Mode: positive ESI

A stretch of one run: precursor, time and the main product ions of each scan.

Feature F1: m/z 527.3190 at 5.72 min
527.3218 999
525.3420 67
373.2250 55
371.2188 48
410.0664 48
515.2633 48
296.1552 45
227.1267 43
300.1566 41
440.0652 41
173.9632 38
183.1423 38
191.0761 38
475.3512 38
422.9289 37
369.1681 34
469.1509 34
97.0644 33
343.2110 33
261.0961 32
365.2692 32
402.9473 32
480.5109 32
137.0870 30
263.2014 30
458.0558 30
470.9891 30
249.1484 29
267.1988 29
302.9807 29
332.2206 29
451.3062 29
481.7162 29
525.2482 29
106.0489 27
385.1087 27

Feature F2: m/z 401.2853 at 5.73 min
401.2887 999
125.0934 111
378.0117 93
336.8956 88
195.1086 77
335.9878 77
358.1203 70
147.1160 68
224.9348 68
368.0595 68
341.1830 66
349.0818 66
126.0604 63
306.9803 63
77.0228 57
195.0154 57
204.0913 57
247.1324 57
263.0659 57
164.0391 54
197.0838 54
221.0925 54
376.9836 54
306.1371 50
356.9804 50
370.0144 50
237.1008 48
366.2602 48
116.9667 45
151.0768 45
335.1508 45
361.0275 43
390.0006 43
316.1914 41
319.0987 41
333.1935 41

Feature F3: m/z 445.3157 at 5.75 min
445.3159 999
419.2004 176
212.1030 129
404.1423 126
310.1281 123
278.0385 116
336.0511 116
252.1865 106
343.1658 106
199.0683 100
379.1922 96
198.9892 90
334.9267 80
325.1622 76
202.9584 73
177.0199 70
287.1705 70
443.3688 70
199.0269 66
371.1798 66
443.7423 66
406.2557 63
95.0838 60
227.1263 60
293.0062 60
361.0184 60
401.1626 60
409.3610 60
283.1669 56
319.9549 53
376.9867 53

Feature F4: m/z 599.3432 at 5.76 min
599.3389 999
555.3507 173
556.3554 118
485.3029 91
411.9527 70
495.5029 70
299.0742 68
400.8493 63
597.3531 63
285.2636 61
276.0388 59
548.7518 59
222.1107 57
391.2339 57
564.7390 57
345.6975 55
486.3091 55
522.1057 51
238.1375 49
503.4333 49
557.5727 49
97.0972 47
184.0657 47
283.1494 47
414.2456 47
245.1353 46
466.9148 46
185.0066 44
509.7565 44
133.0812 42
245.0257 42
341.2746 42
425.3342 42
435.3081 42
467.2559 42
144.0167 40

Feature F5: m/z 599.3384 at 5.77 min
599.3397 999
485.3138 137
555.3492 108
133.0988 83
555.2966 70
226.1497 67
158.9998 62
249.0498 59
526.5218 57
357.1974 56
419.7464 54
537.2653 51
596.3222 51
337.2960 46
134.0831 44
335.1096 44
370.2897 44
425.3063 44
323.2440 43
521.0392 43
343.0073 40
565.0445 40
271.0409 38
273.0862 38
487.2277 35
215.1475 33
322.1999 33
324.2575 33
581.3338 33
202.0573 32
289.2566 32
456.0019 32
486.3159 32
566.9704 32
279.1860 30
363.2054 30

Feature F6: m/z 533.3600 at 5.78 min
533.3679 999
531.3441 107
288.2023 103
397.6539 100
513.3192 100
500.1248 96
455.2977 93
327.1796 90
466.0078 90
471.9746 90
505.2683 90
530.6072 90
200.0946 86
357.2252 86
486.9719 86
372.1884 83
531.1465 83
461.3007 79
480.3481 79
281.1469 76
124.1171 69
151.1128 69
225.0498 69
343.2139 69
369.1519 69
428.3308 69
169.0103 65
171.1012 65
283.1758 65
291.1946 65
372.2442 65
404.2465 65
497.2815 65
513.2639 65
265.0152 62
481.0412 62

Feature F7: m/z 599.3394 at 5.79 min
599.3387 999
555.3470 122
485.3082 100
185.0406 88
337.2704 73
255.0801 64
597.2286 64
501.2695 63
590.5933 58
428.2253 51
123.0408 49
384.1685 49
382.7641 47
437.3579 47
262.0523 46
372.1802 44
83.0482 42
482.0278 42
550.2975 42
564.2982 41
287.0314 39
488.8911 39
500.2813 39
543.3560 39
576.3093 39
317.1840 37
517.3695 37
556.3471 37
557.7744 37
337.1955 36
371.2039 36
427.3106 36
457.0280 36
495.1839 36
267.1251 34
281.0468 34

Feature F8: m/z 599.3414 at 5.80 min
599.3449 999
485.3061 233
555.3548 114
299.0737 107
273.0975 70
548.6971 66
520.7546 62
480.9052 58
485.1287 58
329.2338 56
412.2465 56
435.3010 54
552.0089 54
287.1677 52
351.2495 52
384.1864 52
219.9346 50
395.1664 50
327.1750 49
393.2695 49
541.1647 49
135.0364 47
413.0920 47
443.7166 47
558.0429 47
123.0831 45
209.1432 45
323.2465 45
336.0997 45
339.2556 45
356.8375 45
411.0085 45
412.7592 45
566.3789 45
577.2088 45
596.4086 45

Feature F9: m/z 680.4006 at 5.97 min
680.3997 999
547.7197 104
566.7175 102
677.3683 91
675.3403 89
430.1955 80
677.4126 76
447.2497 71
243.2114 69
652.3953 69
251.0655 65
347.2404 65
163.0347 63
194.9444 63
544.7072 63
649.3765 63
617.3484 61
678.3586 61
188.0995 58
409.3114 56
90.9774 54
259.0930 54
261.0199 54
199.1233 52
365.1943 52
489.2579 52
644.8738 52
489.9592 50
496.1164 50
622.3067 50
678.4135 50
151.0370 48
255.8660 48
438.0604 48
464.0846 48
483.2895 48

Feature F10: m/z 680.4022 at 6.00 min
680.3982 999
447.2456 86
335.1955 62
594.3354 57
678.3882 57
677.4315 48
533.3209 46
621.6493 39
421.2664 38
595.3431 38
321.2360 35
331.0225 35
487.3300 35
668.3576 35
677.4767 35
329.6940 32
678.8696 32
350.2072 31
500.1203 31
217.1030 30
249.1638 30
600.3051 30
261.0830 29
338.2108 29
483.2343 29
493.3060 29
236.1233 27
377.0510 27
386.1714 27
392.9842 27
437.0841 27
512.2932 27
557.7847 27
594.2192 27
596.3193 27
678.4938 27

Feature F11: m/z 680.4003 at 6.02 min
680.4000 999
447.2570 129
348.1891 108
594.3147 82
628.2666 69
677.3635 69
238.1518 65
115.0517 64
207.2246 55
434.2792 55
677.5002 55
157.0164 51
677.4630 51
102.0680 48
365.1533 48
488.3331 48
338.1180 46
282.9436 45
457.1472 45
470.5593 43
139.0768 41
274.1399 41
307.1507 41
422.2753 41
426.7399 41
344.0908 39
591.7655 39
205.0037 38
284.1555 38
302.1859 38
452.3195 38
594.3659 38
177.1346 36
531.3050 36
652.4030 36
655.6458 36

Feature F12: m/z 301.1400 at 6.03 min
301.1435 999
282.1546 105
295.9734 76
184.0132 74
260.1729 63
235.1600 58
121.0181 54
263.0134 49
255.9741 47
188.0937 45
221.2243 45
171.0116 40
216.9838 40
299.2097 40
284.1727 38

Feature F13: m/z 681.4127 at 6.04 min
268.9448 999
679.4596 979
679.4316 711
315.0760 615
191.1358 595
436.1903 576
648.2780 576
465.9359 538
308.0720 500
455.0681 500
181.0036 480
439.0615 480
155.1057 461
251.0263 461
678.0074 442
679.2807 442
184.0760 423
241.1165 423
242.2087 423
359.1777 423
435.9360 423
449.2748 423
567.0111 423
609.3075 423
615.9817 423
237.1657 403
270.9852 403
408.9413 403
647.0983 403
97.0896 384
145.1030 384
287.1371 384
319.2258 384
325.2404 384
573.3983 384
608.6086 384

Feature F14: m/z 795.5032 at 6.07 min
795.5119 999
724.1025 58
81.0681 56
467.1321 54
735.4561 52
409.2069 50
563.7528 50
591.0825 50
679.4262 50
184.0685 47
227.1972 47
399.8713 47
275.1536 45
491.1403 45
644.0121 45
776.9142 45
249.1525 43
401.2343 43
758.0771 41
772.3508 41
791.3831 41
434.3147 39
469.3304 39
657.0735 39
685.0433 39
303.1444 37
380.1957 37
413.0580 37
722.2906 37
291.0820 35
325.0495 35
457.1934 35
793.4370 35
278.8557 33
286.2137 33
664.3422 33

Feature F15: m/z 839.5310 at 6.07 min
839.5378 999
253.0658 122
163.0632 114
604.7831 114
394.3056 91
236.9933 85
222.0255 80
754.0318 80
593.3802 77
330.9685 74
724.4233 71
180.9950 68
239.0843 63
247.0836 63
273.1517 63
521.0666 63
422.8804 60
622.0346 60
711.1733 60
768.1765 60
779.5662 60
836.4501 60
174.8922 57
351.1452 57
351.1733 57
498.5927 57
730.4907 57
733.4383 57
310.1296 54
437.1917 54
143.0725 51
173.0935 51
207.0470 51
263.0403 51
331.1522 51
482.3137 51

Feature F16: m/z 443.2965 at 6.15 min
443.2979 999
441.7688 106
441.3131 72
217.0746 63
441.2128 53
183.1775 42
282.0915 37
361.1443 37
421.8953 35
339.2018 34
393.6563 34
327.8531 33
385.1694 33
189.0884 31
173.0968 30
425.3341 30
441.1654 30
95.0842 29
171.1204 29
255.0887 29
414.2668 27
168.0006 26
203.0121 26
405.0028 24
210.0985 23
301.9240 23
339.2415 23
279.0970 22
371.0429 22
427.3270 22

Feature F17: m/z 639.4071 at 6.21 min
639.4017 999
597.3644 150
528.3200 114
228.2174 96
151.1085 90
373.0390 75
619.3906 75
319.1053 71
109.1052 67
280.9268 67
264.1508 65
418.9338 65
401.1572 62
495.2074 62
253.1362 58
490.7752 58
557.9962 58
232.1356 56
523.2938 56
637.3832 56
134.0886 54
327.1856 54
331.6525 54
436.8707 54
300.2152 52
377.1776 52
464.2546 52
498.9834 52
541.9874 52
606.4487 52
231.1367 50
308.9695 50
338.0907 50
340.2326 50
350.0280 50
426.3048 50

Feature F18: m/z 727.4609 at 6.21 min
727.4537 999
327.9841 94
688.6337 68
304.1064 62
675.6690 60
352.1303 58
636.7487 56
227.1181 54
519.3353 54
368.0186 52
436.1922 52
447.2947 52
495.3138 52
345.2226 50
517.2708 50
338.1591 46
399.2162 46
474.1992 44
501.3235 44
535.8069 44
642.2734 44
312.6706 42
382.1661 42
456.3264 42
539.3566 42
585.3738 42
248.0810 40
627.2054 40
701.2068 40
725.4199 40
304.8308 38
320.1935 38
575.6112 38
666.3269 38
363.9423 36
453.8696 36

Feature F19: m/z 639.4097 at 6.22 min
639.4079 999
636.4073 52
435.3287 40
453.3370 37
527.3232 37
603.4011 32
621.2974 32
353.0143 30
289.1181 29
621.4105 29
393.9670 28
567.3242 28
83.0857 27
415.3596 27
315.1072 26
319.0929 26
506.2601 26
344.3316 25
597.3506 25
636.3196 25
425.2200 24
494.3181 23
235.1331 22
202.0788 21
217.1525 20
327.0884 20
475.1197 20
491.7747 20
133.0638 20
217.0665 20
609.2346 20
636.8536 20
375.2204 19
449.3022 19
537.0704 19
209.0105 18

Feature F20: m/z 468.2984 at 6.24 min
468.3004 999
89.0591 101
465.2803 98
133.0844 85
373.7098 77
466.2867 70
340.0525 60
107.0884 58
146.0838 58
131.0349 51
419.0706 48
367.2376 47
416.4821 43
458.7358 43
213.0418 41
413.2249 41
145.1160 40
161.0432 38
209.0477 38
319.6651 38
373.2048 38
210.1152 37
247.0184 35
249.1882 35
304.9520 34
351.1935 34
429.2137 34
453.2109 34
166.0903 33
351.7034 33
352.1897 33
436.5159 33
251.0764 31
357.2040 31
450.6633 31
453.3050 31

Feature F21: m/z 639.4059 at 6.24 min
639.4093 999
453.2591 54
493.7704 54
161.1254 46
597.3643 46
623.3707 42
301.2692 40
488.6745 38
192.1025 35
416.9715 35
625.3680 35
359.1691 32
375.1849 32
391.2051 32
556.2333 32
634.4178 32
187.0244 31
199.0943 31
365.0876 31
415.3090 31
185.0184 30
540.0564 28
540.3279 28
548.3082 28
582.2708 28
184.0717 27
589.7565 27
636.8657 27
223.1472 26
260.1748 26
272.9544 26
320.1139 26
453.1733 26
565.3213 26
297.0303 25
329.2610 25

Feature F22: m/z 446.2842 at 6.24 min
446.2877 999
177.1151 204
443.7800 179
443.3164 162
83.0848 98
351.2057 98
198.8354 90
391.7326 90
116.9825 84
142.9574 81
149.0954 81
163.0723 78
441.1035 78
210.1132 76
204.0572 70
243.1488 70
279.1319 70
126.0959 67
221.1379 67
227.0580 64
252.8513 62
443.2754 62
219.1733 59
444.2846 59
210.0498 56
425.3245 53

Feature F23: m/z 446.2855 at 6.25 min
446.2855 999
89.0582 147
443.2793 115
443.7773 48
444.3031 48
133.0800 47
199.1250 44
427.3400 44
418.2675 43
146.0954 42
189.0371 41
144.0794 40
176.0334 38
166.0785 37
409.2611 37
269.1947 36
131.0691 31
421.2351 31
444.3695 31
175.0721 30
177.1185 30
325.6805 30
351.2038 30
136.9180 28
281.1989 28
324.9659 28
428.2942 28
100.0825 27
219.0874 27
271.2271 27
285.1710 27
327.3008 27
340.2146 27
415.0345 27
444.7740 27
137.1063 26

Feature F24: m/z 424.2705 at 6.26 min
424.2717 999
340.2210 127
133.0960 60
245.9481 60
162.9244 58
218.0971 58
285.2144 56
89.0636 54
100.1195 54
422.2609 54
222.1401 52
355.2139 52
123.0372 50
144.0751 50
365.0837 50
365.2307 50
381.2115 50
139.1118 48
177.1078 48
365.2943 48
407.3190 48
218.8637 46
373.9784 44
393.2300 44
151.0174 42
168.8592 42
281.0728 42
198.0076 35
337.9524 33

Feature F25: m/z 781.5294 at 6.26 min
781.5319 999
777.5662 25
779.4554 19
261.1131 17
247.2058 11
445.5247 11
560.7214 11
580.9390 11
404.0190 10
422.9916 10
529.2819 10
605.4028 10
617.2006 10
691.7119 10
191.1160 10
683.4319 10
738.6605 10
756.6089 10
322.2287 9
688.1592 9
209.0406 9
716.1007 9
763.8591 9
481.3127 9
613.3370 9
448.7776 8
533.1877 8
704.3581 8
710.9148 8
374.7624 8
714.4539 8
171.1360 7
227.1292 7
529.0757 7
743.4612 7
752.5311 7

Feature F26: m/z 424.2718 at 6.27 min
424.2723 999
421.7593 92
289.1846 90
404.4179 88
385.3434 81
124.0788 76
309.0449 74
133.0902 67
295.0180 65
360.1019 65
205.1014 63
251.0919 63
368.1992 63
149.1238 58
321.1330 54
376.7080 54
167.0214 52
243.1771 52
163.0271 49
352.2461 49
382.2065 49
340.2152 47
150.8779 45
219.1239 45
378.2218 45
393.1563 45
394.2038 45
271.0827 43
327.0315 40
338.1269 40
421.1966 40
299.2558 38
356.2157 38
422.2402 38
237.0641 36
375.2313 36

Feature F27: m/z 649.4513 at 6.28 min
649.4507 999
647.4323 22
519.3613 17
448.4249 14
211.0729 13
175.0967 11
542.3351 11
611.3964 11
320.2663 10
507.2094 10
591.7951 10
420.7164 10
481.2983 10
469.2292 9
623.8951 9
120.0880 9
191.1388 9
240.1866 9
305.1422 8
321.1077 8
339.0521 8
604.0381 8
358.1747 8
395.2972 8
646.4821 8
305.1698 8
325.2389 8
497.1750 8
553.2543 8
601.1208 8
602.0043 8
645.4944 8
646.3417 8
150.8962 7
373.1702 7
487.0368 7

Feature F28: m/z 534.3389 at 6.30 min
534.3372 999
531.3896 107
531.3336 83
532.3970 54
89.0598 46
531.8312 46
133.0848 41
166.0904 36
221.1383 22
187.0579 21
145.0502 20
177.1107 19
205.0670 19
144.0863 18
243.1454 18
155.1044 16
85.0993 16
532.7694 15
124.0828 15
532.3395 15
233.0667 12
311.3028 12
388.0358 12
383.1747 12
257.0654 11
259.1948 11
427.2269 11
86.0314 11
377.1930 11
164.1029 11
206.9905 10
257.2543 10
281.1996 10
501.3322 9

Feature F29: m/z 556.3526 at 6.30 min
556.3512 999
371.2281 74
553.3414 61
133.0874 54
553.8423 44
545.3538 37
89.0611 35
177.1129 35
327.2039 29
554.3599 28
554.4280 22
350.1686 21
462.7719 20
553.0000 20
329.1843 18
554.7523 18
470.8835 17
323.1287 16
542.2836 16
102.0647 16
159.0881 16
421.1699 16
228.1714 15
552.1993 15
321.3192 15
505.2805 15
225.1050 14
302.2643 14
338.2397 14
341.9783 14
512.2006 14
178.1186 13
377.2351 13
419.2122 13
468.8322 13
251.0786 12

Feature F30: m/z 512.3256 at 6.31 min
512.3242 999
509.3145 67
133.0845 49
509.8175 45
155.0993 42
177.1122 41
327.2047 31
89.0589 28
510.3173 28
166.0840 17
124.0787 15
188.1030 15
501.3340 14
199.1254 12
178.1123 12
501.8358 12
135.1044 10
298.1849 10
99.1118 9
210.1126 9
254.1434 8
428.2628 8
333.1854 7
498.2744 7
301.2739 7
142.0925 7
164.0987 7
283.1905 7
357.6937 7
417.2386 6
432.7195 6
80.0528 6
227.1251 6
488.2892 6
